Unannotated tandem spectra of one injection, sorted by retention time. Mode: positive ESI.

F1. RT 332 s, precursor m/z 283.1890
   Product m/z  intensity [%]
       133.065             10
       147.067              9
       165.983              6
       166.095              7
       225.180             10
       231.119              6
       253.237              8
       255.211              5
       261.079              8
       283.190            100

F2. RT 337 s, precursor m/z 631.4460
   Product m/z  intensity [%]
        89.059              4
       133.086              7
       177.113              2
       199.169            100
       200.173             10
       613.414             10
       614.424              4
       631.447             15

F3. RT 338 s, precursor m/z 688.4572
   Product m/z  intensity [%]
        81.072             11
       133.085             13
       168.106              8
       199.138              7
       199.169            100
       200.175             28
       269.090              9
       333.221              7
       343.289              9
       345.232              8
       349.182             11
       392.204              7
       401.183              7
       419.173             11
       463.682              6
       511.341              6
       561.340              7
       605.428             12
       620.890              7
       639.243              8
       657.374              7
       685.392             11

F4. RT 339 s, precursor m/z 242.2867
   Product m/z  intensity [%]
       102.053              4
       123.111              6
       130.962              5
       137.965             11
       140.149              4
       225.149              7
       225.216              4
       230.108              9
       242.286            100

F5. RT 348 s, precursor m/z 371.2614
   Product m/z  intensity [%]
        91.059              7
       105.074              5
       125.097              7
       143.053              5
       147.116              5
       161.095              8
       161.138              5
       163.149              5
       177.125              6
       178.924              6
       192.067              7
       193.146              6
       197.132              6
       213.123              5
       235.154             10
       239.181              6
       286.991              6
       313.214              6
       353.251              8
       362.225              5
       369.232              9
       371.262            100

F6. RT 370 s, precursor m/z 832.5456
   Product m/z  intensity [%]
        85.100              2
        87.044              3
        89.060             14
       117.091              3
       133.086             23
       155.099              2
       165.092              2
       166.091              3
       177.111              8
       221.137              2
       227.201            100
       228.204             14
       247.205             11
       271.226              2
       291.232              6
       407.205              2
       817.554              3
       824.037              4
       824.529              3
       832.546             32

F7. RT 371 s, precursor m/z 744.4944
   Product m/z  intensity [%]
        85.101              2
        87.044              4
        89.059             17
       121.064              4
       124.079              2
       131.069              3
       133.085             21
       144.078              3
       166.091              2
       177.112              9
       221.137              3
       227.200            100
       228.204             14
       247.205             11
       291.232              6
       451.230              3
       729.504              4
       735.982              6
       736.484              7
       736.991              3
       738.460              3
       744.494             35

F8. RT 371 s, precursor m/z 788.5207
   Product m/z  intensity [%]
        87.043              3
        89.059             11
       133.085             14
       177.112              5
       227.201            100
       228.204             13
       247.206              3
       773.524              3
       788.520             10

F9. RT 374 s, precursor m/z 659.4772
   Product m/z  intensity [%]
        89.059              6
       133.086              6
       177.112              3
       227.201            100
       228.204             14
       641.447              9
       642.450              3
       659.477             13

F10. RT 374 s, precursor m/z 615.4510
   Product m/z  intensity [%]
        89.060              5
       133.086              5
       227.201            100
       228.204             14
       597.421             10
       598.425              4
       615.450             11

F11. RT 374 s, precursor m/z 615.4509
   Product m/z  intensity [%]
        89.059              4
       133.086              5
       177.112              3
       227.201            100
       228.204             14
       597.420             17
       598.423              6
       615.450             18

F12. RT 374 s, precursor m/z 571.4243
   Product m/z  intensity [%]
        89.059              4
       133.085              4
       227.201            100
       228.204             15
       553.394             13
       554.398              4
       571.425              8

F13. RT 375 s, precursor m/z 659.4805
   Product m/z  intensity [%]
        89.059              5
       133.086              6
       227.201            100
       228.204             15
       641.447             11
       642.452              3
       659.478             15

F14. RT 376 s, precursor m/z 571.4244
   Product m/z  intensity [%]
        89.059              4
       133.086              4
       227.201            100
       228.204             15
       553.396             14
       554.398              5
       571.426              9

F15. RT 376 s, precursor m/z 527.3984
   Product m/z  intensity [%]
        89.059              2
       133.086              3
       227.201            100
       228.204             15
       509.368             16
       510.372              4
       527.398              5

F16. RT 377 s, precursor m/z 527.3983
   Product m/z  intensity [%]
        89.059              3
       133.086              3
       227.201            100
       228.204             15
       509.369             14
       510.371              4
       527.398              5

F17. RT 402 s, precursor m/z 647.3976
   Product m/z  intensity [%]
        95.087              3
       115.077              3
       119.086              4
       133.086              5
       147.113              5
       177.109              4
       227.200              5
       291.235              3
       323.204              3
       329.247              3
       349.178              5
       353.186              3
       465.310              4
       531.305              3
       585.350              6
       586.368              5
       644.401              8
       644.465              6
       645.350              4
       645.404              7
       645.864              4
       647.399            100

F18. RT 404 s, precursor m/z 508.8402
   Product m/z  intensity [%]
        85.098              3
        89.060             18
        95.091              3
       121.101              4
       133.084             21
       142.025             19
       161.132              3
       177.115              6
       199.125              5
       211.126              3
       227.198              5
       255.233            100
       256.235             23
       327.201              5
       369.352              9
       381.757              4
       447.271              4
       500.328              5
       500.834              4
       506.318              5
       507.293             11
       508.839              7

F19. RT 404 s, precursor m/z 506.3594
   Product m/z  intensity [%]
        89.059              8
       123.117              4
       127.143              3
       132.105              3
       133.085             15
       134.093              3
       142.026              4
       143.110              3
       147.119              4
       199.114              3
       214.789              3
       232.122              5
       255.232            100
       256.235             24
       293.199              3
       375.206              3
       387.240              5
       457.355              3
       473.081              3
       497.851              5
       498.385              4
       506.353              3

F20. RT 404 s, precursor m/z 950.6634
   Product m/z  intensity [%]
        89.058             10
       133.087             11
       175.094              3
       177.112              6
       221.144              3
       255.232            100
       256.234             18
       283.263             15
       284.263              3
       299.264              6
       327.297              3
       479.295              3
       595.365              2
       727.438              2
       757.394              2
       893.437              2
       933.648              3
       946.583              3
       947.596              6
       948.531              3
       948.609              6
       950.660             92

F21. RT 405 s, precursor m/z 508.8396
   Product m/z  intensity [%]
        89.059             10
       133.083             13
       137.126              3
       142.025              6
       147.125              3
       177.110              3
       210.118              3
       211.206              6
       227.198              4
       253.216              3
       255.232            100
       256.234             19
       257.245              5
       299.256              3
       333.181              2
       337.727              3
       369.346              2
       387.248              5
       395.234              4
       447.278              3
       506.315              3
       507.297              7

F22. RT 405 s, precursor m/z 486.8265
   Product m/z  intensity [%]
        85.103              2
        89.059              2
       109.102              3
       111.118              3
       121.102              3
       133.086              4
       135.118              2
       151.145              3
       177.110              5
       188.101              3
       211.207              3
       221.140              3
       255.232            100
       256.235             14
       293.245              2
       338.345              2
       351.289              3
       353.270              4
       415.252              2
       478.312              7
       485.313              5
       486.825              2

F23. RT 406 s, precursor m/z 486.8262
   Product m/z  intensity [%]
        85.099              3
        89.060             12
       123.120              2
       133.085              9
       135.117              3
       177.112              3
       188.103              3
       191.174              4
       211.202              4
       232.131              3
       233.227              2
       255.231            100
       256.236             27
       337.224              4
       353.272              3
       377.214              3
       413.292              4
       475.841              6
       478.321              2
       478.813              5
       485.305              3
       486.829              4

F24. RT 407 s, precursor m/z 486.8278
   Product m/z  intensity [%]
        89.060              5
       133.085             11
       137.133              3
       175.095              4
       177.109              3
       177.162              6
       188.100              3
       193.192              3
       211.202              9
       228.204              3
       232.129              4
       233.231              3
       255.231            100
       256.236             14
       257.245              7
       293.249              3
       373.712              3
       413.289              5
       478.809              3
       485.271              5
       485.325              5
       486.828              3

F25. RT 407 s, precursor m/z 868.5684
   Product m/z  intensity [%]
       133.085              2
       255.232             14
       256.236             10
       257.240              4
       639.350              2
       864.616              9
       865.617              5
       868.570            100

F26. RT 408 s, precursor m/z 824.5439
   Product m/z  intensity [%]
       255.232              8
       256.236              8
       257.238              3
       595.333              2
       820.583              7
       821.599              4
       824.543            100

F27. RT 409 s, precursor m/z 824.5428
   Product m/z  intensity [%]
       133.087              2
       255.233             11
       256.237             10
       257.238              3
       595.331              1
       820.595              5
       821.599              3
       824.543            100

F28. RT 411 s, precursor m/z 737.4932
   Product m/z  intensity [%]
       735.487            100
       737.494             10

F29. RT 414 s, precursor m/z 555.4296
   Product m/z  intensity [%]
        89.059              3
       133.086              3
       255.232            100
       256.235             15
       257.237              2
       537.402             14
       538.403              4
       555.430              6

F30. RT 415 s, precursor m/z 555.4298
   Product m/z  intensity [%]
        89.060              2
       133.086              3
       255.232            100
       256.235             16
       537.401             14
       538.403              4
       555.430              6

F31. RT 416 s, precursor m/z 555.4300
   Product m/z  intensity [%]
        89.059              2
       133.085              3
       255.232            100
       256.235             17
       537.400             15
       538.402              4
       555.429              7

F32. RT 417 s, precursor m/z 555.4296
   Product m/z  intensity [%]
        89.059              2
       133.085              3
       255.232            100
       256.235             15
       537.400             14
       538.403              4
       555.428              6

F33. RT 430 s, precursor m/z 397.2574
   Product m/z  intensity [%]
       109.103              8
       128.060             11
       147.122              9
       148.127              8
       161.132              6
       171.056              9
       171.143              9
       231.207              9
       255.118              6
       266.258              6
       288.280             11
       295.240             10
       296.298              7
       301.252             11
       307.185              7
       318.251              8
       363.285              7
       369.227              6
       395.274              8
       395.336              7
       397.256            100

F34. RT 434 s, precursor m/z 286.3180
   Product m/z  intensity [%]
        83.080             85
        91.051             88
        95.085             82
       161.130            100
       197.184             85
       205.195             68
       263.260             88
       284.339             50

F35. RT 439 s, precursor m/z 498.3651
   Product m/z  intensity [%]
        89.058             16
       133.084              6
       135.118              9
       177.104              6
       177.167              9
       239.235              6
       281.246              6
       283.264            100
       284.269             21
       285.272              6
       307.259              8
       321.274              6
       377.302              6
       427.273              6
       471.286              5
       479.388             13
       492.316              6
       492.831              9
       495.325             14
       495.568             25
       496.427              7
       496.580             10

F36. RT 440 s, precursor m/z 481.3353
   Product m/z  intensity [%]
        80.055              3
        89.061             13
        90.064              3
        96.087              3
       133.085             22
       144.077              4
       155.089              3
       177.110              6
       187.037              6
       219.130              3
       221.138              7
       239.145              3
       239.234              8
       283.263            100
       284.269             10
       309.195              4
       310.188              3
       351.247              3
       354.225              4
       373.205              4
       464.513              4
       479.335             48

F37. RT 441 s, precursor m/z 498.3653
   Product m/z  intensity [%]
        89.059              8
        95.085              3
       133.085              5
       137.131              3
       177.114              6
       188.866              3
       210.117              7
       215.181              4
       232.132              4
       239.237              9
       254.143              4
       283.264            100
       284.265             11
       333.192              4
       435.320              4
       489.844              5
       490.363              5
       492.337              5
       492.828              3
       495.328              9
       495.571             14
       496.294              5

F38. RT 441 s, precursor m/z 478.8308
   Product m/z  intensity [%]
        89.061             20
       125.133              3
       133.084             21
       134.088              5
       139.076              4
       144.074              3
       149.096              4
       153.129              3
       164.103              3
       165.085              3
       177.112              4
       188.104              3
       221.137              4
       239.235              3
       265.166              3
       283.264            100
       284.266             14
       285.275              4
       299.231              3
       377.210              5
       436.385              3
       477.311              5

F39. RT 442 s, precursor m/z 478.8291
   Product m/z  intensity [%]
        89.060             14
       110.104              3
       127.149              4
       133.088             21
       134.093              4
       137.131              3
       147.111              4
       151.151              3
       177.111             11
       191.816              4
       221.139              4
       236.150              4
       239.237             13
       263.329              4
       283.263            100
       284.268             32
       285.272              3
       327.286              3
       351.126              4
       351.251              3
       470.314              9
       476.338              5

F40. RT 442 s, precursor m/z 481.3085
   Product m/z  intensity [%]
        84.077              2
        89.060             12
       109.101              3
       133.085              7
       168.112              2
       169.852              2
       177.113              5
       199.125              2
       239.232              3
       283.263             66
       284.264             15
       285.269              6
       299.967              2
       353.216              3
       354.216              2
       377.221              2
       393.211              2
       415.349              3
       472.312              2
       478.813              2
       479.339             12
       481.307            100

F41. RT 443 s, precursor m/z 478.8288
   Product m/z  intensity [%]
        87.046              4
        89.060             11
        95.082              4
       121.104              6
       133.088             11
       163.107              4
       185.142              4
       221.132              4
       224.096              6
       239.238             12
       283.168              4
       283.219              7
       283.264            100
       284.267             18
       301.151              4
       320.331              4
       325.739              4
       379.294              3
       386.805              4
       395.313              4
       463.661              6
       476.283              4

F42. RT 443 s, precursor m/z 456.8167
   Product m/z  intensity [%]
        89.059              9
        95.084              6
       109.098             13
       133.087             11
       151.067              7
       159.116             12
       163.146             10
       164.111              6
       165.097             10
       173.131              7
       177.160             10
       198.132              9
       203.171              9
       205.156              9
       239.232             10
       261.178             10
       279.190              8
       283.263            100
       284.265             18
       329.173              6
       437.346              8
       441.343              8

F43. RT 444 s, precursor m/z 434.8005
   Product m/z  intensity [%]
        89.058             14
        95.083              6
        98.984            100
       102.065              7
       124.084              7
       127.151              6
       132.961             13
       133.088             14
       145.105              8
       155.011              7
       177.109             20
       213.009              8
       228.993              8
       260.085              7
       270.315              9
       277.104              9
       283.267             35
       288.236              8
       303.257              7
       355.208              6
       355.287             19
       432.348              6

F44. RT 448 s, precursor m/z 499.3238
   Product m/z  intensity [%]
        85.108              4
        87.041              4
       109.100              4
       133.086              8
       155.099              4
       156.016              4
       217.189              4
       219.169              4
       245.219              3
       261.267              5
       265.140              6
       283.248              4
       299.270              3
       302.165              4
       311.177              4
       409.303              3
       437.313              4
       439.521              3
       454.407              6
       457.341              3
       497.339              6
       499.323            100

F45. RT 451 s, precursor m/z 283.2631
   Product m/z  intensity [%]
        83.083              4
        85.100              3
       115.052              3
       121.100              3
       133.096              2
       170.159              4
       242.251              4
       246.831              2
       264.235              3
       265.254              3
       283.265            100

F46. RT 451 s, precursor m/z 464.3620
   Product m/z  intensity [%]
        97.099              5
       109.099              6
       132.103              5
       149.097              6
       165.088              7
       166.093              6
       169.153              9
       203.105              7
       210.109              6
       215.138              7
       224.068              7
       225.035              5
       274.187              6
       283.263            100
       284.266             19
       301.056              6
       309.060              7
       349.177              6
       427.358             15
       428.339              6
       432.243              6
       462.280              5

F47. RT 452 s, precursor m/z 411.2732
   Product m/z  intensity [%]
        97.065              6
       119.081              5
       133.033             11
       133.088              9
       137.103              8
       149.097              9
       151.078             11
       168.084              8
       170.092              7
       179.114              9
       283.270              4
       304.800              5
       369.346              4
       393.345              7
       409.293              9
       411.272            100

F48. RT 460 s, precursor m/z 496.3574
   Product m/z  intensity [%]
        83.084              4
        86.030              4
        87.046              7
        89.061              9
        90.066              4
        95.084              5
        98.988              4
        99.080              7
       102.065              4
       127.148              3
       133.083             10
       155.044              4
       177.114              8
       221.138              3
       242.283              4
       283.262            100
       284.268             12
       477.372              9
       481.267              4
       485.854              4
       494.403              4
       494.567             81

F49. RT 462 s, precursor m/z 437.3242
   Product m/z  intensity [%]
        85.101              4
        87.988              2
        98.984             34
       103.118              1
       113.130              2
       116.999              3
       149.129              2
       165.159              2
       227.012              1
       265.984              4
       267.175              1
       278.129              1
       284.273              2
       379.238              2
       393.322              1
       404.668              3
       418.150              2
       421.384              2
       433.425              2
       435.305              3
       435.343              1
       437.327            100

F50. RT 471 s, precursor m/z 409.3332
   Product m/z  intensity [%]
        85.100            100
        95.088             51
       133.065             49
       133.104             49
       149.058             80
       149.134             49
       150.137             65
       151.116             49
       163.074             71
       165.092             73
       177.087             84
       187.162             85
       221.151             53
       223.136             56
       229.151             53
       239.160             87
       259.177             56
       307.167             49
       307.226             64
       373.307             51
       407.271             49
       407.350             49

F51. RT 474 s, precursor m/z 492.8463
   Product m/z  intensity [%]
        85.099              2
        87.042              4
        89.058             22
        95.087              3
        98.989              4
        99.115              2
       125.131              2
       133.085              9
       171.139              5
       177.108              7
       213.164              3
       227.204              8
       267.267              3
       268.279              4
       311.293            100
       312.297             25
       351.699              4
       371.243              3
       409.785              2
       413.941              3
       447.294              3
       482.425              2

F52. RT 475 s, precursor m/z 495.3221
   Product m/z  intensity [%]
        89.059             21
        95.084              5
        98.983              4
       102.069              3
       117.091              3
       133.086             21
       137.132              3
       177.113              8
       199.122              3
       221.142              7
       226.215              3
       232.129              4
       267.264              6
       297.278              3
       311.294             84
       312.296             21
       313.303              6
       484.859              3
       485.314              3
       492.810              3
       493.382              2
       495.322            100

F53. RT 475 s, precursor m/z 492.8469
   Product m/z  intensity [%]
        80.058              3
        89.060             16
        97.101              4
        99.081              3
       123.118              6
       133.084             15
       149.083              3
       165.107              3
       177.110              6
       214.155              3
       216.171              3
       221.136              3
       265.162              3
       267.266              5
       272.180              3
       283.175              4
       310.289              3
       311.295            100
       312.252              4
       312.297             24
       338.247              3
       457.394              2

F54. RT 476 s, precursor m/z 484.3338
   Product m/z  intensity [%]
        89.058              5
       123.012              4
       123.121             11
       133.087             10
       139.150              4
       153.165              6
       155.097              4
       157.130              4
       177.109             13
       221.135              8
       239.149              5
       243.175              4
       258.062              4
       311.295            100
       311.350              4
       312.297             52
       313.303              5
       438.847              4
       464.404              6
       465.400              8
       481.357             10
       482.347              9

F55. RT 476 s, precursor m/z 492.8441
   Product m/z  intensity [%]
        85.103             12
       116.995              5
       124.076              7
       133.089             12
       143.104              5
       154.990              5
       155.101              5
       165.097              6
       177.114             12
       232.135              5
       242.286              8
       267.271              5
       270.327              6
       275.269              5
       297.242              9
       311.292            100
       312.295             35
       313.299              6
       319.283              6
       374.321              5
       391.193              6
       484.339              6

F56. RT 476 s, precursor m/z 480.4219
   Product m/z  intensity [%]
        89.059             19
        95.084              8
       119.048             10
       134.089             12
       137.105             10
       141.093              9
       147.816             13
       177.111             11
       199.097              9
       213.220              9
       225.252              8
       239.149             21
       276.151             12
       309.181             11
       311.293            100
       357.334              9
       363.218             14
       462.328             14
       463.405             44
       464.396             17
       478.468              9
       478.491             11

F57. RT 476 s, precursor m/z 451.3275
   Product m/z  intensity [%]
        85.100              4
        86.931              5
        89.061             16
        97.101              5
        98.986             11
       102.069              6
       109.099              4
       117.949              5
       133.089             14
       171.137              6
       177.111             14
       183.176              6
       249.253              5
       267.266              8
       268.266              7
       293.182              6
       309.204              5
       311.294            100
       312.299             20
       313.310              6
       378.327              5
       449.350              7

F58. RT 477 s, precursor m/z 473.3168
   Product m/z  intensity [%]
        89.059             23
       116.058              6
       131.068              8
       133.085             13
       137.137              4
       155.097              6
       165.087              5
       177.113             13
       199.103              4
       267.265              6
       285.805              6
       289.089              5
       300.256              6
       309.190              5
       311.292             79
       312.297             19
       323.263              5
       411.264              5
       470.290              7
       471.324             14
       471.501              5
       473.310            100

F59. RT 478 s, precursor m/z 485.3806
   Product m/z  intensity [%]
        87.037              3
        89.056              4
        95.087              3
       108.854              5
       123.112              5
       140.066              3
       149.131              4
       174.144              5
       256.263              3
       311.290             23
       312.300              9
       337.260              4
       369.259              3
       376.212              3
       377.210              2
       423.325              3
       437.217              3
       474.419              2
       482.239              3
       483.103              3
       483.324              3
       485.386            100

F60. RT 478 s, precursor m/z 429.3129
   Product m/z  intensity [%]
        81.068              7
        83.087              6
        89.060             34
        91.050              7
       121.106              6
       133.083              6
       135.119              7
       145.100              6
       161.064              8
       165.053              5
       171.014              6
       171.134              9
       177.116              7
       227.199              7
       255.215              8
       311.296            100
       312.298             14
       313.285              8
       325.331              8
       391.351              7
       393.359              6
       426.786              6

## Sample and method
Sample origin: Homo sapiens
Mass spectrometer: maXis
Study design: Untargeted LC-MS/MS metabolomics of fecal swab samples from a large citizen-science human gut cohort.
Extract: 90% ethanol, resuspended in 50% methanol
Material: feces
Project: AmericanGut3K dataset
MassIVE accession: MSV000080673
